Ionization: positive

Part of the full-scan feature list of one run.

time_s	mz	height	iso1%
192	128.952	2.8e1	-
192	159.965	8.1e0	-
193	145.935	1.4e1	-
193	100.511	1.1e1	-
193	112.023	9.1e0	-
193	445.046	7.1e0	-
194	102.095	2.2e1	-
194	231.064	1.9e1	-
194	185.990	1.2e1	-
194	485.066	1.0e1	-
195	110.023	8.1e0	-
196	201.011	1.3e1	-
196	115.968	9.1e0	-
197	142.960	8.1e0	-
198	102.091	2.1e1	-
198	145.966	8.1e0	-
199	156.976	9.7e0	-
200	185.991	1.2e1	-
201	182.977	1.1e1	-
201	409.081	2.8e1	-
201	127.043	9.1e0	-
201	169.983	8.1e0	-
202	440.008	2.0e1	-
202	102.093	1.9e1	-
203	482.039	1.2e1	-
203	115.965	1.2e1	-
203	389.243	1.4e1	-
204	438.043	5.1e0	-
204	155.006	3.6e1	-
204	128.956	3.0e1	-
204	145.090	1.1e1	-
204	171.992	6.1e0	-
205	201.006	8.4e0	-
206	158.005	1.9e1	-
206	111.019	2.2e1	-
206	102.014	7.1e0	-
208	609.194	2.4e1	-
209	128.950	1.9e1	-
209	114.975	1.1e1	-
210	102.093	1.9e1	-
210	100.507	1.0e1	-
210	344.183	8.6e0	-
210	612.170	9.1e0	-
211	185.987	9.3e0	-
212	158.007	1.6e1	-
212	112.965	1.1e1	-
213	386.091	2.3e1	-
213	347.136	2.0e1	-
213	130.013	9.3e0	-
213	155.008	2.2e1	-
213	111.978	8.9e0	-
214	639.207	2.1e1	-
214	201.016	8.3e0	-
214	743.224	5.1e0	-
215	102.016	1.0e1	-
216	635.070	1.7e1	-
216	100.509	9.1e0	-
216	338.555	1.7e1	-
216	634.573	1.1e1	-
217	436.189	2.6e1	-
218	128.954	3.2e1	-
218	186.959	2.7e1	-
219	111.021	2.8e1	-
219	303.896	6.1e0	-
219	177.056	2.7e1	-
219	110.020	1.4e1	-
219	343.127	9.8e0	-
220	102.094	2.2e1	-
220	112.961	1.0e1	-
222	114.968	1.2e1	-
224	186.963	1.9e1	-
224	580.135	8.1e0	-
224	111.023	2.6e1	-
224	102.018	8.1e0	-
225	155.002	2.7e1	-
226	265.161	2.5e1	-
226	115.968	1.1e1	-
227	595.158	4.7e1	-
227	338.054	9.1e0	-
228	634.575	1.9e1	-
228	925.155	1.2e1	-
228	683.080	1.6e1	-
228	629.145	1.4e1	-
229	1216.251	2.4e1	-
229	142.963	9.1e0	-
229	680.074	4.9e1	-
229	635.073	4.2e1	-
229	608.609	3.1e1	-
229	598.169	1.5e1	-
229	1741.438	1.3e1	-
230	607.607	4.6e1	-
230	629.160	1.3e1	-
230	544.041	5.1e0	-
231	600.109	1.5e1	-
231	112.019	1.6e1	-
232	185.991	1.0e1	-
232	117.938	7.1e0	-
232	102.090	1.7e1	-
233	445.115	1.0e1	-
235	643.156	4.7e1	-
